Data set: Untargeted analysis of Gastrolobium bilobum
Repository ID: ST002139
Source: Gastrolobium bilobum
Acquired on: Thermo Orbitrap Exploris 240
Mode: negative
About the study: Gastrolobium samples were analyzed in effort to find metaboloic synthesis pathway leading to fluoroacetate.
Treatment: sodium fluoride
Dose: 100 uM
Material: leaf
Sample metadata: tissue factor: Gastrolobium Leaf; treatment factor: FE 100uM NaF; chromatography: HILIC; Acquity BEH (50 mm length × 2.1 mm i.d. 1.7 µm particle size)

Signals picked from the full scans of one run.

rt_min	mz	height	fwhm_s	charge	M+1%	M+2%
0.53	203.0496	3.6e5	2	1	10	-
0.53	259.8161	2.2e5	3	-	-	-
0.53	213.8834	1.4e5	3	-	-	-
0.53	168.8871	1.2e5	3	-	-	-
0.53	98.9392	8.9e4	13	-	-	-
0.53	417.2131	7.4e4	1	-	-	-
0.53	145.0506	5.1e5	1	1	9	-
0.53	352.0673	7.0e4	2	-	-	-
0.53	452.1312	6.9e4	4	-	-	-
0.53	245.1394	6.9e4	4	-	-	-
0.54	355.1036	2.8e5	2	1	29	10
0.54	297.8692	1.6e5	2	-	-	-
0.54	316.9094	8.8e4	9	-	-	-
0.54	155.8657	8.5e4	4	-	-	-
0.54	300.1090	7.8e4	3	-	-	-
0.54	363.1047	6.7e4	2	-	-	-
0.54	244.9757	1.1e5	1	-	-	-
0.54	292.8964	6.0e4	4	-	-	-
0.54	289.0718	7.9e4	2	-	-	-
0.54	227.9731	6.4e4	1	-	-	-
0.54	153.8686	1.1e5	4	-	-	-
0.54	102.9320	5.8e4	2	-	-	-
0.55	194.8557	8.3e4	4	-	-	-
0.55	239.0925	6.0e5	2	1	16	-
0.55	302.0882	3.1e5	2	1	15	-
0.55	196.8533	7.0e4	4	-	-	-
0.56	315.1087	8.8e4	2	-	-	-
0.56	163.9288	5.8e4	8	-	-	-
0.57	357.0981	3.5e5	4	1	23	-
0.57	275.9061	7.6e4	12	-	-	-
0.57	191.8551	1.3e5	7	-	-	-
0.57	197.8898	1.3e5	12	-	-	-
0.57	292.0900	7.1e4	2	-	-	-
0.57	243.1238	1.1e5	2	-	-	-
0.58	189.8580	6.3e5	14	-	-	-
0.58	306.1196	7.5e4	4	-	-	-
0.58	169.8340	8.5e4	4	-	-	-
0.59	396.1513	2.7e5	3	-	-	-
0.59	389.1355	1.8e5	5	1	26	-
0.59	264.9533	7.9e4	2	-	-	-
0.59	447.0934	6.2e4	2	-	-	-
0.59	118.9926	1.7e5	14	-	-	-
0.59	212.9792	9.1e4	16	-	-	-
0.59	99.9258	6.7e4	18	-	-	-
0.59	173.0819	6.7e4	2	-	-	-
0.59	68.9958	1.0e5	4	-	-	-
0.59	253.0315	8.9e4	5	-	-	-
0.59	244.9854	7.5e4	8	-	-	-
0.59	171.0299	6.0e4	2	-	-	-
0.60	173.9626	4.0e5	2	-	-	-
0.60	171.0663	2.0e5	5	-	-	-
0.60	185.9626	1.8e5	2	-	-	-
0.60	191.0733	1.7e5	1	-	-	-
0.60	163.0401	1.5e5	2	1	16	-
0.60	132.8679	1.4e5	15	-	-	-
0.60	311.1687	1.4e5	12	-	-	-
0.60	379.1611	1.3e5	3	-	-	-
0.60	173.0455	1.0e5	2	-	-	-
0.60	208.9858	6.5e4	3	-	-	-
0.60	335.8909	5.6e4	3	-	-	-
0.60	232.9313	6.6e5	14	1	20	-
0.60	229.9372	3.7e5	14	-	-	-
0.60	247.9994	2.6e5	1	1	15	-
0.60	185.0819	1.9e5	2	-	-	-
0.60	190.9653	1.6e5	2	-	-	-
0.60	80.9748	1.1e5	13	-	-	-
0.60	161.0456	1.0e5	5	-	-	-
0.60	291.0658	9.2e4	3	1	26	-
0.60	290.0630	9.1e4	2	-	-	-
0.60	382.1620	6.3e4	3	-	-	-
0.60	237.0082	5.5e4	4	-	-	-
0.60	247.9630	3.9e5	2	-	-	-
0.60	217.1081	1.9e5	2	1	15	-
0.60	129.0557	1.1e5	3	-	-	-
0.60	280.1038	6.6e4	2	-	-	-
0.60	187.9418	6.2e5	14	-	-	-
0.60	157.9676	2.3e5	2	-	-	-
0.60	201.9575	2.1e5	2	-	-	-
0.60	404.1199	1.3e5	2	1	19	-
0.60	325.1843	1.2e5	12	-	-	-
0.60	354.0614	1.2e5	3	-	-	-
0.60	129.0194	1.0e5	2	-	-	-
0.60	188.9419	9.2e4	5	-	-	-
0.60	235.0208	7.5e4	12	-	-	-
0.60	50.0224	7.4e4	4	-	-	-
0.60	190.0768	6.1e4	1	-	-	-
0.60	82.9719	5.8e4	4	-	-	-
0.61	245.9837	7.5e4	2	-	-	-
0.61	297.1531	6.9e4	4	-	-	-
0.61	249.9423	5.6e4	5	-	-	-
0.61	423.1792	2.5e5	4	1	29	32
0.61	233.9295	1.7e5	14	-	-	-
0.61	188.9496	8.0e4	2	-	-	-
0.61	387.1299	8.9e4	2	-	-	-
0.61	318.9799	7.9e4	15	-	-	-
0.61	344.9790	7.2e4	6	-	-	-
0.61	375.1661	6.1e4	3	-	-	-
0.61	388.0886	2.4e5	2	1	19	-
0.62	507.1145	1.1e5	4	-	-	-
0.62	134.8652	1.0e5	14	-	-	-
0.62	375.1325	9.0e4	2	-	-	-
0.62	363.1048	7.6e4	2	-	-	-
0.62	168.9894	5.9e4	3	-	-	-
0.62	300.1089	1.5e5	3	1	20	-
0.62	501.1956	1.1e5	6	1	30	-
0.62	435.2132	6.2e4	3	-	-	-
0.62	392.1565	6.0e4	3	-	-	-
0.62	171.9469	7.6e4	12	-	-	-
0.62	227.0550	6.1e4	2	-	-	-
0.63	231.0809	2.7e5	4	1	17	-
0.63	129.9758	1.5e5	9	-	-	-
0.63	175.9812	7.2e4	5	-	-	-
0.63	296.1001	2.8e5	6	-	-	-
0.63	346.1143	1.0e5	3	-	-	-
0.63	170.0458	9.2e4	2	-	-	-
0.64	294.0764	8.4e4	3	-	-	-
0.64	421.1639	1.8e5	4	1	31	-
0.64	287.0021	8.4e4	9	-	-	-
0.64	119.9470	7.8e4	14	-	-	-
0.64	185.8657	6.6e4	2	-	-	-
0.64	339.8384	6.6e4	11	-	-	-
0.64	102.0196	5.6e4	2	-	-	-
0.65	93.0079	4.1e5	7	-	-	-
0.65	129.9364	1.7e5	10	-	-	-
0.65	499.1798	1.2e5	3	-	-	-
0.65	215.0562	1.7e5	3	-	-	-
0.65	431.1923	6.2e5	5	1	24	-
0.65	377.1819	8.1e4	4	-	-	-
0.66	173.9262	3.5e5	27	-	-	-
0.66	239.0926	1.4e5	3	-	-	-
0.66	302.0883	8.0e4	2	-	-	-
0.66	258.9550	6.7e4	2	-	-	-
0.66	222.0255	2.1e5	2	-	-	-
0.66	273.0228	1.1e5	2	-	-	-
0.66	325.0930	6.0e4	3	-	-	-
0.67	159.0299	5.5e5	2	1	8	-
0.67	362.8754	6.1e4	10	-	-	-
0.67	197.9632	1.2e5	13	-	-	-
0.67	281.0626	1.1e5	5	-	-	-
0.67	132.0302	9.4e4	2	-	-	-
0.67	97.0294	8.3e4	2	-	-	-
0.67	174.0594	1.8e5	10	-	-	-
0.68	232.1190	1.0e5	3	-	-	-
0.68	540.0995	4.5e5	5	1	24	9
0.68	177.0404	1.2e5	4	-	-	-
0.68	240.0361	4.7e5	4	-	-	-
0.68	291.0334	2.0e5	4	-	-	-
0.68	295.1147	1.1e5	2	-	-	-
0.69	478.1073	4.2e5	5	1	21	-
0.69	213.0171	1.5e5	4	1	16	34
0.69	223.0462	1.0e5	4	-	-	-
0.69	53.0120	7.2e4	4	-	-	-
0.69	196.0382	6.3e4	3	-	-	-
0.69	545.0915	6.2e4	4	-	-	-
0.69	313.0903	5.7e4	3	-	-	-
0.69	206.0670	4.2e5	3	1	11	-
0.69	229.9010	7.7e4	7	-	-	-
0.69	115.9207	7.5e4	4	-	-	-
0.69	286.0713	7.5e4	3	-	-	-
0.70	314.0131	7.9e4	8	-	-	-
0.70	323.1350	6.3e4	4	-	-	-
0.70	223.0571	3.1e5	2	1	10	-
0.71	227.0551	3.7e5	1	-	-	-
0.71	188.0929	6.0e4	2	-	-	-
0.71	93.0079	4.0e5	3	-	-	-
0.71	163.8974	6.2e4	7	-	-	-
0.71	375.0909	5.9e4	3	-	-	-
0.71	118.9242	5.6e4	8	-	-	-
0.71	312.9990	6.6e4	5	-	-	-
0.71	274.0546	6.3e4	2	-	-	-
0.71	389.1819	5.7e4	4	-	-	-
0.72	263.0021	2.8e5	5	-	-	-
0.72	305.0127	1.1e5	8	-	-	-
0.72	200.0200	7.8e4	13	-	-	-
0.72	390.8703	1.1e5	16	-	-	-
0.72	164.8361	7.4e4	12	-	-	-
0.72	165.0226	7.6e4	7	-	-	-
0.72	423.1610	7.0e4	3	-	-	-
0.73	193.9942	1.0e5	4	-	-	-
0.73	147.0663	7.0e4	2	-	-	-
0.73	171.8315	5.6e4	2	-	-	-
0.73	418.0992	1.5e5	3	-	-	-
0.73	311.0985	1.4e5	2	-	-	-
0.73	184.9857	1.3e5	5	-	-	-
0.73	389.1350	1.2e5	4	-	-	-
0.73	212.0048	3.9e5	5	-	-	-
0.73	178.0713	6.1e4	4	-	-	-
0.73	167.8367	7.7e4	5	-	-	-
0.74	286.9864	1.2e5	3	-	-	-
0.74	195.8109	8.2e4	3	-	-	-
0.74	181.0718	7.3e4	2	-	-	-
0.74	272.0390	6.1e4	2	-	-	-
0.74	244.0044	9.3e4	3	-	-	-
0.74	209.0432	1.2e5	2	-	-	-
0.74	225.0172	7.5e4	1	-	-	-
0.74	355.1036	1.4e5	4	1	27	-
0.74	250.0569	9.2e4	2	-	-	-
0.74	197.8079	8.9e4	3	-	-	-
0.75	160.8420	1.9e5	14	-	-	-
0.75	162.8391	1.9e5	13	-	-	-
